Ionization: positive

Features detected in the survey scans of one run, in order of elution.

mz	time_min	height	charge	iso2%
349.213	0.11	7.1e3	-	-
339.317	0.12	1.7e4	-	-
304.323	0.12	1.2e4	-	-
307.282	0.12	6.1e3	-	-
308.157	0.12	5.8e3	-	-
326.161	0.14	8.7e3	-	-
328.144	0.14	7.4e3	-	-
337.344	0.14	6.3e3	-	-
324.239	0.14	6.3e3	-	-
309.242	0.15	1.6e4	-	-
319.949	0.15	7.9e3	-	-
331.227	0.15	7.2e3	-	-
302.185	0.18	8.0e3	-	-
327.099	0.18	6.4e3	-	-
302.128	0.18	5.6e3	-	-
300.253	0.19	1.1e4	-	-
345.986	0.19	8.2e3	-	-
386.296	0.22	4.3e4	-	-
382.368	0.22	4.0e4	-	-
361.171	0.22	4.0e4	-	-
379.298	0.22	4.0e4	-	-
366.159	0.22	3.4e4	-	-
367.211	0.22	2.7e4	-	-
378.324	0.22	1.8e4	-	-
356.938	0.22	1.3e4	-	-
379.174	0.24	5.8e4	-	-
385.365	0.24	5.1e4	-	-
386.397	0.24	4.8e4	-	-
350.989	0.24	4.5e4	-	-
379.282	0.24	4.1e4	-	-
379.317	0.24	3.5e4	-	-
399.178	0.24	2.8e4	-	-
389.342	0.24	2.3e4	-	-
353.339	0.24	1.5e4	-	-
359.257	0.24	1.1e4	-	-
376.960	0.25	5.2e4	1	-
387.362	0.25	3.4e4	-	-
362.991	0.25	2.3e4	-	-
357.262	0.25	2.0e4	-	-
374.981	0.25	1.9e4	-	-
387.274	0.25	1.7e4	-	-
380.313	0.25	1.6e4	-	-
372.309	0.26	5.8e4	-	-
363.198	0.26	4.5e4	-	-
375.172	0.26	3.6e4	-	-
395.313	0.26	3.2e4	-	-
394.301	0.26	2.5e4	-	-
377.168	0.26	2.3e4	-	-
375.199	0.26	2.3e4	-	-
367.066	0.26	2.3e4	-	-
358.842	0.26	2.1e4	-	-
359.207	0.26	1.8e4	-	-
380.241	0.26	1.8e4	-	-
383.279	0.26	1.8e4	-	-
382.404	0.26	1.8e4	-	-
363.214	0.26	1.7e4	-	-
351.002	0.26	1.6e4	-	-
396.258	0.26	1.6e4	-	-
396.456	0.26	1.5e4	-	-
362.220	0.26	1.5e4	-	-
365.174	0.26	1.4e4	-	-
363.140	0.26	1.3e4	-	-
363.331	0.27	5.5e4	-	-
377.195	0.27	5.3e4	-	-
371.241	0.27	2.8e4	-	-
354.136	0.27	2.8e4	-	-
393.262	0.27	2.3e4	-	-
395.293	0.27	2.1e4	-	-
361.271	0.27	1.8e4	-	-
356.315	0.27	1.7e4	-	-
366.108	0.27	1.4e4	-	-
365.302	0.28	3.9e4	-	-
381.334	0.28	3.2e4	-	-
389.220	0.28	2.6e4	-	-
378.930	0.28	2.5e4	-	-
366.323	0.28	2.3e4	-	-
359.243	0.28	2.1e4	-	-
370.394	0.28	2.0e4	-	-
394.212	0.28	1.9e4	-	-
354.409	0.28	1.3e4	-	-
357.278	0.28	1.3e4	-	-
358.398	0.30	5.5e4	-	-
367.282	0.30	3.2e4	-	-
353.230	0.30	2.5e4	-	-
367.153	0.30	2.1e4	-	-
397.368	0.30	1.8e4	-	-
396.370	0.30	1.8e4	-	-
387.912	0.30	1.7e4	-	-
397.397	0.30	1.4e4	-	-
386.325	0.31	3.9e4	-	-
377.264	0.31	3.8e4	-	-
370.244	0.31	3.4e4	-	-
373.311	0.31	3.2e4	-	-
369.443	0.31	3.0e4	-	-
380.337	0.31	2.8e4	-	-
370.303	0.31	2.6e4	-	-
374.946	0.31	2.5e4	-	-
364.222	0.31	2.5e4	-	-
351.289	0.31	2.4e4	-	-
364.282	0.31	1.9e4	-	-
